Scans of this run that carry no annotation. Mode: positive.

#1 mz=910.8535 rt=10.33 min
pk 563.4980 0.13
pk 589.5175 1.00
pk 611.5023 0.24
pk 612.6052 0.14
pk 613.5129 0.24
pk 623.5013 0.25
pk 625.5153 0.17
pk 637.5128 0.11
pk 892.8412 0.68
pk 893.7571 0.50

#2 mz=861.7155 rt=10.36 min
pk 561.4866 0.42
pk 562.4897 0.72
pk 563.5023 0.63
pk 564.5047 1.00
pk 575.5027 0.33
pk 576.5053 0.64
pk 587.5013 0.36
pk 588.5048 0.70
pk 601.5168 0.33
pk 602.5201 0.69

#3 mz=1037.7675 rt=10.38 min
pk 116.9688 0.05
pk 195.0358 1.00
pk 843.7000 0.05
pk 848.7592 0.03
pk 853.7021 0.02
pk 855.7451 0.02
pk 879.7233 0.06
pk 879.7664 0.04
pk 955.7737 0.02
pk 1037.7610 0.85

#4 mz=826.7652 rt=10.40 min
pk 525.4735 0.10
pk 526.4784 0.13
pk 550.4909 0.07
pk 551.4938 0.21
pk 552.4959 0.28
pk 553.4996 0.22
pk 579.5225 0.09
pk 580.5280 0.13
pk 581.5286 0.07
pk 826.7645 1.00

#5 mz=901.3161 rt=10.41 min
pk 577.5140 0.32
pk 578.5204 0.83
pk 579.5236 0.90
pk 601.5139 1.00
pk 602.5171 0.65
pk 603.5328 0.39
pk 604.5354 0.30
pk 627.5256 0.32
pk 883.7568 0.34
pk 884.7702 0.26

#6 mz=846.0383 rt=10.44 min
pk 369.3620 0.63
pk 546.5648 0.39
pk 547.4779 0.52
pk 548.4525 0.39
pk 548.4980 0.31
pk 549.4831 0.51
pk 573.4858 1.00
pk 575.4901 0.37
pk 575.5119 0.31
pk 828.7957 0.57

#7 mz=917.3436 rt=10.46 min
pk 611.8785 0.18
pk 612.8823 1.00
pk 613.8893 0.75
pk 614.8943 0.11
pk 914.3922 0.03
pk 917.3401 0.79

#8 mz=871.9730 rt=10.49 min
pk 572.5766 1.00
pk 573.4949 0.21
pk 574.4882 0.72
pk 574.5765 0.23
pk 575.4976 0.50
pk 598.4826 0.44
pk 599.4943 0.34
pk 600.6022 0.46
pk 601.5057 0.24
pk 854.8357 0.39

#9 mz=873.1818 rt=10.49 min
pk 573.4861 0.23
pk 575.5022 1.00
pk 576.5081 0.19
pk 577.5190 0.15
pk 599.5003 0.65
pk 600.5001 0.12
pk 601.5189 0.20
pk 837.7430 0.05
pk 855.7322 0.19
pk 856.7304 0.05

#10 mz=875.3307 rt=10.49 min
pk 575.4994 0.98
pk 576.5038 0.48
pk 577.5144 0.89
pk 578.5188 0.45
pk 601.5146 1.00
pk 602.5197 0.51
pk 603.5328 0.13
pk 604.5355 0.09
pk 857.7575 0.13
pk 858.7603 0.17

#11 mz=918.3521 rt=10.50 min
pk 611.9096 0.05
pk 612.8840 0.30
pk 613.8881 1.00
pk 614.8970 0.30
pk 615.8961 0.03
pk 915.3927 0.03
pk 918.3448 0.67

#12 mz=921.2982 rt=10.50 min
pk 612.8810 0.04
pk 613.8895 0.26
pk 614.8940 0.59
pk 615.8950 1.00
pk 616.8989 0.84

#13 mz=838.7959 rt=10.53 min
pk 537.4838 0.27
pk 538.4905 0.54
pk 539.4935 0.51
pk 551.4952 0.23
pk 553.5088 0.24
pk 563.4990 0.29
pk 564.5056 0.88
pk 565.5106 1.00
pk 578.5209 0.43
pk 579.5224 0.50

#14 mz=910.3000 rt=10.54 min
pk 605.8423 0.18
pk 606.8385 0.11
pk 606.8638 0.10
pk 607.8560 0.14
pk 608.8597 0.08
pk 609.8708 0.13
pk 610.8571 0.08
pk 611.8848 0.05
pk 905.7520 0.25
pk 910.3005 1.00

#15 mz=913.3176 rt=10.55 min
pk 591.5302 0.16
pk 592.5364 0.10
pk 608.8549 0.27
pk 609.8643 0.33
pk 610.8686 0.27
pk 611.8757 0.19
pk 612.8834 0.10
pk 894.8646 0.13
pk 895.8652 0.09
pk 913.3188 1.00

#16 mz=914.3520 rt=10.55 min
pk 592.5377 0.13
pk 601.5187 0.23
pk 609.8650 0.88
pk 610.8746 1.00
pk 611.8786 0.72
pk 612.8798 0.45
pk 613.8876 0.16
pk 615.5338 0.33
pk 617.5499 0.25
pk 897.7893 0.11

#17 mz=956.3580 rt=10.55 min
pk 59.0624 0.06
pk 100.1139 0.18
pk 578.5214 0.06
pk 608.5807 0.06
pk 649.5297 0.06
pk 674.5356 0.07
pk 699.5338 0.05
pk 762.6022 0.06
pk 939.7975 0.14
pk 956.3571 1.00

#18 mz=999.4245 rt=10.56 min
pk 88.0803 0.02
pk 100.1119 0.07
pk 193.0195 0.03
pk 195.0329 0.09
pk 578.5231 0.03
pk 605.5450 0.02
pk 841.7127 0.04
pk 893.7676 0.05
pk 939.7477 0.09
pk 999.4357 1.00

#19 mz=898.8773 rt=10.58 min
pk 339.2858 0.04
pk 551.4994 0.05
pk 575.4993 0.11
pk 577.5126 0.39
pk 599.5005 0.88
pk 601.5156 1.00
pk 603.5296 0.18
pk 625.5185 0.19
pk 863.7494 0.04
pk 881.7550 0.48

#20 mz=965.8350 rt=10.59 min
pk 551.5037 0.06
pk 592.5463 0.02
pk 604.5324 0.03
pk 883.7579 0.19
pk 905.7080 0.53
pk 906.7349 0.03
pk 907.7382 0.02
pk 948.8034 0.02
pk 958.7667 0.02
pk 965.8225 1.00

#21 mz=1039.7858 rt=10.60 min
pk 195.0359 0.56
pk 577.5060 0.06
pk 578.5086 0.08
pk 599.4890 0.09
pk 850.7792 0.07
pk 855.7285 0.08
pk 857.7780 0.06
pk 877.8198 0.06
pk 881.7518 1.00
pk 986.7640 0.09

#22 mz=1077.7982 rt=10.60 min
pk 195.0363 0.36
pk 217.0196 0.04
pk 851.8029 0.02
pk 855.7477 0.03
pk 881.7480 0.04
pk 882.7274 0.05
pk 882.7687 0.14
pk 883.7615 1.00
pk 1060.9172 0.03
pk 1077.7867 0.58

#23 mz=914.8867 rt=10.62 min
pk 589.5174 0.14
pk 591.5311 0.21
pk 601.5134 0.64
pk 603.5302 0.17
pk 615.5323 1.00
pk 617.5445 0.84
pk 627.5366 0.19
pk 641.5492 0.10
pk 896.8736 0.20
pk 897.7866 0.31

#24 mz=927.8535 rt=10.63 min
pk 578.5189 0.21
pk 604.5352 0.28
pk 605.5491 0.58
pk 606.5521 1.00
pk 625.5149 0.22
pk 626.5211 0.47
pk 627.5326 0.31
pk 628.5349 0.59
pk 654.5521 0.27
pk 910.7908 0.61

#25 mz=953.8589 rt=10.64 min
pk 603.5333 0.33
pk 604.5352 0.52
pk 606.5527 0.30
pk 651.5298 0.22
pk 652.5349 0.50
pk 653.5471 0.40
pk 654.5507 0.87
pk 656.5700 0.19
pk 680.5726 0.22
pk 936.8085 1.00

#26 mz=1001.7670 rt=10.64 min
pk 142.1238 0.04
pk 143.1148 0.04
pk 195.0354 0.80
pk 577.5060 0.16
pk 603.5286 0.08
pk 881.7454 0.08
pk 907.7940 0.05
pk 941.7661 0.56
pk 984.7041 0.13
pk 1001.7656 1.00

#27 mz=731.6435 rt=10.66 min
pk 59.0636 0.23
pk 133.0843 0.03
pk 184.0734 0.08
pk 714.5530 0.02
pk 722.9546 0.01
pk 727.9913 0.03
pk 729.6373 0.03
pk 731.6382 1.00

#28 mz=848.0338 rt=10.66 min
pk 547.4742 0.28
pk 548.4702 0.35
pk 549.4830 0.46
pk 550.4873 0.63
pk 551.5026 0.39
pk 573.4794 0.25
pk 574.4827 0.51
pk 574.5734 0.33
pk 575.5020 1.00
pk 576.5163 0.49

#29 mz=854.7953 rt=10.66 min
pk 551.4952 0.02
pk 552.5023 0.07
pk 553.5071 0.16
pk 554.5102 0.18
pk 555.5146 0.09
pk 578.5200 0.07
pk 579.5224 0.25
pk 580.5267 0.35
pk 581.5303 0.21
pk 854.7973 1.00

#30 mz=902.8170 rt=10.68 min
pk 265.2524 0.08
pk 575.5008 0.13
pk 577.5160 0.17
pk 601.5138 0.54
pk 603.5283 1.00
pk 605.1397 0.09
pk 605.5425 0.42
pk 629.5463 0.28
pk 885.7856 0.33
pk 902.8079 0.51

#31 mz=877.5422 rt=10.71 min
pk 575.5021 0.20
pk 576.5054 0.31
pk 577.5157 0.84
pk 578.5187 1.00
pk 579.5325 0.19
pk 580.5352 0.29
pk 603.5318 0.64
pk 604.5353 0.89
pk 606.5508 0.07
pk 860.7758 0.11

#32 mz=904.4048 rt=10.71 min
pk 601.5173 0.17
pk 602.5206 0.42
pk 603.5295 0.63
pk 604.5361 1.00
pk 605.5413 0.68
pk 606.5519 0.37
pk 607.5555 0.23
pk 630.5513 0.06
pk 886.7866 0.06
pk 887.7916 0.11

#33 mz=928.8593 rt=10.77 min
pk 289.2517 0.08
pk 577.5140 0.11
pk 601.5180 0.22
pk 603.5338 0.29
pk 605.5499 0.56
pk 627.5339 0.74
pk 629.5491 1.00
pk 631.5640 0.37
pk 655.5646 0.19
pk 911.8042 0.48

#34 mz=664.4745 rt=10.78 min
pk 147.1155 0.03
pk 175.1557 0.05
pk 195.0365 0.06
pk 367.3351 0.05
pk 369.3495 1.00
pk 496.2635 0.12
pk 552.3253 0.05
pk 608.3784 0.05
pk 647.5334 0.03
pk 647.5621 0.12

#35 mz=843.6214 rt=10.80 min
pk 116.9688 0.04
pk 195.0358 1.00
pk 843.6156 0.16

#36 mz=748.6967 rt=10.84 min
pk 83.0842 0.08
pk 100.1128 1.00
pk 184.0723 0.08
pk 319.1892 0.26
pk 320.1978 0.26
pk 369.3465 0.72
pk 370.3629 0.30
pk 379.2186 0.09
pk 380.2268 0.09
pk 746.1556 0.08

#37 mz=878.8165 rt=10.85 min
pk 551.5010 0.13
pk 577.5134 0.97
pk 579.5280 1.00
pk 581.1116 0.07
pk 605.5441 0.92
pk 607.1602 0.09
pk 607.5483 0.08
pk 861.7876 0.11
pk 875.9982 0.07
pk 878.8080 0.54

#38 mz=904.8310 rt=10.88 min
pk 265.2526 0.08
pk 577.5160 0.36
pk 603.5296 0.88
pk 605.5444 1.00
pk 607.1589 0.10
pk 607.5576 0.21
pk 631.5620 0.40
pk 887.8036 0.21
pk 901.9321 0.07
pk 904.8243 0.60

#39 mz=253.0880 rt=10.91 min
pk 59.0636 0.44
pk 88.9383 0.03
pk 114.9532 0.03
pk 116.9689 0.86
pk 134.9789 0.08
pk 152.9897 0.04
pk 193.0062 0.02
pk 195.0372 1.00

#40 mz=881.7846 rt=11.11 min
pk 552.5028 0.03
pk 579.5319 0.65
pk 580.5349 1.00
pk 607.5634 0.37
pk 608.5668 0.72
pk 879.0024 0.03

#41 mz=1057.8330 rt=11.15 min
pk 116.9649 0.03
pk 195.0371 0.42
pk 391.2942 0.03
pk 758.7275 0.05
pk 786.7605 0.04
pk 899.7876 0.03
pk 997.7614 0.04
pk 1027.8848 0.04
pk 1041.0061 0.23
pk 1057.8319 1.00

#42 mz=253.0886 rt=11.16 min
pk 59.0630 0.42
pk 88.9377 0.03
pk 114.9521 0.03
pk 116.9684 0.79
pk 134.9793 0.07
pk 152.9903 0.03
pk 193.0036 0.03
pk 195.0365 1.00
pk 253.0891 0.12

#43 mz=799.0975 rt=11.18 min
pk 217.0181 0.63
pk 393.0356 0.03
pk 411.0464 1.00
pk 587.0580 0.03
pk 605.0724 0.27
pk 799.1016 0.17

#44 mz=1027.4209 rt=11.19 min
pk 195.0402 0.04
pk 616.9429 0.04
pk 633.9186 0.12
pk 633.9486 0.04
pk 634.9335 1.00
pk 635.9320 0.11
pk 760.0150 0.15
pk 902.3519 0.06
pk 963.8364 0.03
pk 1027.4283 0.96

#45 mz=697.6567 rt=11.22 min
pk 59.0628 1.00
pk 237.0897 0.09
pk 370.3465 0.10
pk 397.3720 0.09
pk 398.3826 0.34
pk 580.5388 0.13
pk 582.5463 0.90
pk 582.5806 0.13
pk 680.5551 0.15
pk 695.3469 0.09

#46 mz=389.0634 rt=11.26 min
pk 116.9683 0.28
pk 134.9784 0.04
pk 152.9892 0.02
pk 195.0364 1.00
pk 371.0548 0.21
pk 389.0645 0.07

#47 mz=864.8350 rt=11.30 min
pk 549.4937 0.09
pk 563.5408 0.16
pk 565.5521 0.80
pk 577.5225 0.35
pk 579.5308 0.10
pk 591.5648 1.00
pk 593.5782 0.14
pk 605.5526 0.08
pk 806.5875 0.05
pk 847.8028 0.14

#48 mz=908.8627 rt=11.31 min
pk 267.2682 0.04
pk 605.6211 0.05
pk 607.5604 1.00
pk 608.5994 0.07
pk 608.9662 0.07
pk 609.1768 0.11
pk 609.3690 0.08
pk 609.5527 0.07
pk 635.5944 0.07
pk 908.8555 0.58

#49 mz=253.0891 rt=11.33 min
pk 59.0630 0.44
pk 88.9376 0.03
pk 114.9533 0.02
pk 116.9684 0.75
pk 134.9786 0.07
pk 152.9907 0.03
pk 195.0367 1.00
pk 253.0885 0.12

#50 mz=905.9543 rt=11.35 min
pk 578.5188 0.11
pk 603.5305 0.23
pk 604.5393 0.70
pk 605.5478 0.58
pk 606.5529 1.00
pk 608.5929 0.12
pk 632.5816 0.13
pk 632.6130 0.04
pk 660.6213 0.04
pk 888.8063 0.05

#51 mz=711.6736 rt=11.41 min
pk 59.0630 0.28
pk 195.0342 0.04
pk 369.3559 0.05
pk 370.3667 0.03
pk 608.0087 0.03
pk 651.2797 0.04
pk 651.7895 0.03
pk 652.4733 0.04
pk 693.6497 0.03
pk 711.6786 1.00

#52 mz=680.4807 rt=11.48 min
pk 439.2003 0.03
pk 495.2606 0.18
pk 551.3246 0.23
pk 607.3916 0.28
pk 663.4500 1.00
pk 680.4752 0.12

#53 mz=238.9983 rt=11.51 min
pk 88.9357 0.08
pk 105.0330 0.19
pk 116.9682 0.53
pk 117.9730 0.22
pk 163.0749 0.32
pk 180.9748 0.12
pk 196.0380 0.16
pk 196.9591 0.09
pk 197.0419 0.59
pk 238.9967 1.00

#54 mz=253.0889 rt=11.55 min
pk 59.0629 0.43
pk 88.9377 0.03
pk 114.9529 0.03
pk 116.9683 0.75
pk 134.9777 0.08
pk 152.9883 0.03
pk 195.0360 1.00
pk 253.0882 0.12

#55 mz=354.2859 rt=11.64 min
pk 59.0518 0.10
pk 87.0463 0.06
pk 103.0752 0.37
pk 163.1319 0.05
pk 175.1342 0.25
pk 186.9931 0.03
pk 233.9849 0.07
pk 337.2530 0.03
pk 337.2733 0.03
pk 354.2860 1.00

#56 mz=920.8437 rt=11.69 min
pk 367.3411 0.03
pk 369.3485 0.09
pk 621.5919 0.03
pk 621.6234 0.02
pk 623.5748 0.84
pk 647.5727 0.19
pk 647.6266 0.05
pk 920.8398 1.00

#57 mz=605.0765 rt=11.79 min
pk 217.0180 1.00
pk 411.0456 0.85
pk 605.0742 0.10

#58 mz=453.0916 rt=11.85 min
pk 217.0173 0.30
pk 259.0643 1.00
pk 453.0915 0.29

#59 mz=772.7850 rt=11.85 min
pk 181.1961 0.05
pk 184.0731 0.10
pk 279.2363 0.05
pk 298.2717 0.05
pk 475.4635 0.04
pk 475.5227 0.41
pk 492.5643 0.08
pk 571.6079 0.04
pk 755.7623 0.97
pk 772.7825 1.00

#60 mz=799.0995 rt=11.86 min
pk 217.0177 0.58
pk 393.0345 0.03
pk 411.0463 1.00
pk 587.0628 0.05
pk 605.0709 0.34
pk 799.1029 0.17

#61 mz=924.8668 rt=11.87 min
pk 259.2430 0.03
pk 369.3508 0.24
pk 603.5374 0.05
pk 625.5880 0.12
pk 651.6050 1.00
pk 907.8441 0.03
pk 924.8697 0.93

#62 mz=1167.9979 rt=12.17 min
pk 429.3714 1.00
pk 430.3790 0.03
pk 445.3669 0.36
pk 503.4196 0.05
pk 1167.9984 0.80

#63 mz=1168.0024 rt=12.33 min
pk 429.3718 1.00
pk 430.3809 0.02
pk 445.3669 0.29
pk 503.4203 0.04
pk 1167.9996 0.71

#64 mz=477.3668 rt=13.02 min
pk 59.0628 0.32
pk 195.0344 0.33
pk 217.0175 0.23
pk 223.0262 0.17
pk 241.1042 0.11
pk 314.9848 0.11
pk 416.9866 0.12
pk 417.0531 0.53
pk 460.2838 0.14
pk 477.3720 1.00

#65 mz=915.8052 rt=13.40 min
pk 59.0625 0.06
pk 195.0440 0.01
pk 721.4717 0.10
pk 721.5643 0.01
pk 721.5828 0.01
pk 855.5385 0.01
pk 915.8069 1.00

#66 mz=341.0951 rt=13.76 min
pk 59.0616 0.03
pk 151.9697 0.03
pk 152.0632 0.04
pk 171.0523 0.11
pk 217.0195 0.07
pk 228.0949 0.03
pk 229.0431 0.04
pk 236.9396 0.03
pk 259.0645 1.00
pk 280.9435 0.04

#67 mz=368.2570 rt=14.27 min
pk 149.0231 0.05
pk 195.0379 0.05
pk 247.9608 0.06
pk 264.0230 0.04
pk 307.9536 0.04
pk 307.9810 0.24
pk 323.9467 0.04
pk 333.2769 0.10
pk 351.2090 0.04
pk 368.2595 1.00

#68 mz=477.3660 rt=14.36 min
pk 59.0631 0.53
pk 195.0379 0.27
pk 217.0148 0.29
pk 269.0353 0.16
pk 345.0911 0.15
pk 357.0026 0.19
pk 416.9783 0.28
pk 417.0536 0.81
pk 460.2787 0.18
pk 477.3676 1.00

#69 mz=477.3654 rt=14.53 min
pk 59.0631 0.47
pk 195.0359 0.39
pk 217.0151 0.20
pk 223.0216 0.21
pk 314.9869 0.21
pk 372.9528 0.16
pk 416.9821 0.19
pk 417.0506 0.70
pk 460.2765 0.22
pk 477.3705 1.00

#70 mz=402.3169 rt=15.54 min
pk 214.9546 0.19
pk 237.9689 0.49
pk 256.9641 1.00
pk 256.9992 0.18
pk 281.9615 0.45
pk 283.2625 0.15
pk 297.9645 0.13
pk 341.9450 0.86
pk 385.2375 0.13
pk 385.2970 0.83

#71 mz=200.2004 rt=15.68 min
pk 54.9881 0.06
pk 71.9535 0.05
pk 98.9761 1.00
pk 114.0918 0.04
pk 116.9863 0.02
pk 140.0021 0.14
pk 158.9966 0.09
pk 159.0326 0.07
pk 200.2009 0.38

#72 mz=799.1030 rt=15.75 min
pk 217.0173 0.64
pk 393.0346 0.03
pk 411.0454 1.00
pk 587.0551 0.06
pk 605.0752 0.31
pk 799.1017 0.17

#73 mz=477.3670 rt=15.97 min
pk 59.0628 0.53
pk 195.0368 0.35
pk 217.0179 0.22
pk 223.0239 0.30
pk 314.9825 0.23
pk 345.0926 0.22
pk 372.9457 0.21
pk 416.9851 0.46
pk 417.0536 1.00
pk 477.3656 0.93

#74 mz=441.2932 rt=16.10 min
pk 59.0621 0.07
pk 217.0157 0.10
pk 261.0288 0.15
pk 298.9565 0.06
pk 321.0454 0.06
pk 380.9540 0.15
pk 381.0157 0.13
pk 381.0703 0.05
pk 383.3067 0.09
pk 441.2969 1.00

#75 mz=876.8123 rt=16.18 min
pk 265.2543 0.02
pk 575.5040 0.04
pk 576.5030 0.04
pk 577.5184 1.00
pk 578.5187 0.03
pk 579.5313 0.05
pk 602.5228 0.02
pk 603.5314 0.61
pk 605.5476 0.03
pk 859.7536 0.03

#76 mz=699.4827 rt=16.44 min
pk 120.9645 0.01
pk 217.0232 0.01
pk 426.3382 0.01
pk 579.5368 0.21
pk 601.5154 0.25
pk 639.1591 0.02
pk 697.2199 0.01
pk 699.4929 1.00

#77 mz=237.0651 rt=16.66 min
pk 88.9375 0.07
pk 114.9523 0.05
pk 116.9684 1.00
pk 134.9787 0.08
pk 152.9890 0.03
pk 195.0361 0.73

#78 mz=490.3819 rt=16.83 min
pk 100.1135 0.63
pk 195.0346 0.75
pk 196.0384 0.33
pk 237.0822 0.97
pk 238.0868 1.00
pk 295.1382 0.18
pk 386.0103 0.19
pk 429.9931 0.23
pk 432.1122 0.17
pk 455.3356 0.28

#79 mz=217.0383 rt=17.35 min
pk 54.9883 0.05
pk 71.9536 0.04
pk 97.9921 0.05
pk 98.9761 1.00
pk 157.0205 0.09
pk 158.0123 0.90
pk 176.0230 0.03

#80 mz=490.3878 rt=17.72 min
pk 100.1121 0.30
pk 195.0347 0.50
pk 196.0411 0.26
pk 237.0818 0.64
pk 238.0846 1.00
pk 295.1342 0.27
pk 296.1375 0.22
pk 385.9467 0.22
pk 432.1075 0.23
pk 490.3853 0.56

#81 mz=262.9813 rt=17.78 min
pk 82.9995 0.26
pk 101.0089 0.44
pk 101.9502 0.11
pk 104.9926 0.69
pk 143.0186 0.31
pk 143.0553 0.58
pk 161.0665 0.11
pk 203.0761 0.32
pk 203.1125 0.33
pk 262.9821 1.00

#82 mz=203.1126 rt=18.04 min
pk 82.9988 1.00
pk 101.0087 0.93
pk 119.0184 0.14
pk 125.0749 0.12
pk 143.0189 0.22
pk 143.0551 0.88
pk 161.0322 0.11
pk 161.0716 0.22
pk 167.0826 0.17
pk 203.1152 0.25

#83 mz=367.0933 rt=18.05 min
pk 59.0624 0.70
pk 195.0353 0.07
pk 202.9552 0.06
pk 256.9618 0.06
pk 263.0186 0.10
pk 280.0919 0.10
pk 309.0397 1.00
pk 323.0101 0.05
pk 340.0807 0.23
pk 367.0927 0.81

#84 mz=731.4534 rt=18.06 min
pk 89.0612 0.03
pk 133.0819 0.02
pk 133.0933 0.03
pk 155.0984 0.01
pk 175.0974 0.01
pk 177.1130 0.06
pk 184.0785 0.02
pk 221.1369 0.04
pk 722.9272 0.20
pk 731.4576 1.00

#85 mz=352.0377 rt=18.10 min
pk 146.8713 0.16
pk 148.8900 0.25
pk 195.0347 0.08
pk 232.9830 1.00
pk 250.9924 0.22
pk 274.9432 0.05
pk 292.0570 0.11
pk 293.0031 0.92
pk 311.0154 0.14
pk 352.0391 0.10

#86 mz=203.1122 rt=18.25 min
pk 82.9988 0.97
pk 101.0088 1.00
pk 111.0041 0.17
pk 119.0198 0.09
pk 125.0255 0.10
pk 125.0731 0.09
pk 143.0192 0.46
pk 143.0559 0.73
pk 161.0658 0.09
pk 203.1120 0.19

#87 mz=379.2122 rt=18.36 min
pk 154.9322 0.11
pk 172.9428 0.08
pk 196.9431 0.12
pk 214.9536 1.00
pk 232.9659 0.08
pk 256.9634 0.26
pk 256.9995 0.14
pk 258.9628 0.45
pk 275.0114 0.07
pk 318.9994 0.13

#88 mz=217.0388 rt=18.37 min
pk 54.9879 0.07
pk 71.9539 0.03
pk 97.9909 0.03
pk 98.9764 1.00
pk 114.9185 0.05
pk 157.0167 0.24
pk 158.0118 0.42
pk 158.9946 0.03
pk 172.9633 0.03
pk 175.0291 0.03

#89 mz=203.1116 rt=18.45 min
pk 82.9990 1.00
pk 101.0096 0.96
pk 101.9746 0.10
pk 111.0034 0.13
pk 119.0179 0.09
pk 143.0193 0.27
pk 143.0347 0.13
pk 143.0545 0.70
pk 161.0650 0.15
pk 167.0834 0.09

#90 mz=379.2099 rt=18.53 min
pk 154.9322 0.10
pk 172.9431 0.07
pk 196.9429 0.11
pk 214.9536 1.00
pk 232.9635 0.07
pk 256.9652 0.24
pk 256.9998 0.14
pk 258.9618 0.39
pk 275.0106 0.07
pk 319.0001 0.10

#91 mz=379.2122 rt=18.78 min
pk 154.9334 0.12
pk 172.9440 0.08
pk 196.9431 0.12
pk 214.9534 1.00
pk 232.9628 0.08
pk 256.9654 0.25
pk 256.9990 0.13
pk 258.9612 0.38
pk 275.0104 0.09
pk 318.9997 0.09

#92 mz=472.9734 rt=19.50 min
pk 116.9687 0.10
pk 195.0359 1.00
pk 237.0876 0.12
pk 279.0947 0.60
pk 293.0008 0.05
pk 390.9725 0.70

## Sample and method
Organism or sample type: Homo sapiens
This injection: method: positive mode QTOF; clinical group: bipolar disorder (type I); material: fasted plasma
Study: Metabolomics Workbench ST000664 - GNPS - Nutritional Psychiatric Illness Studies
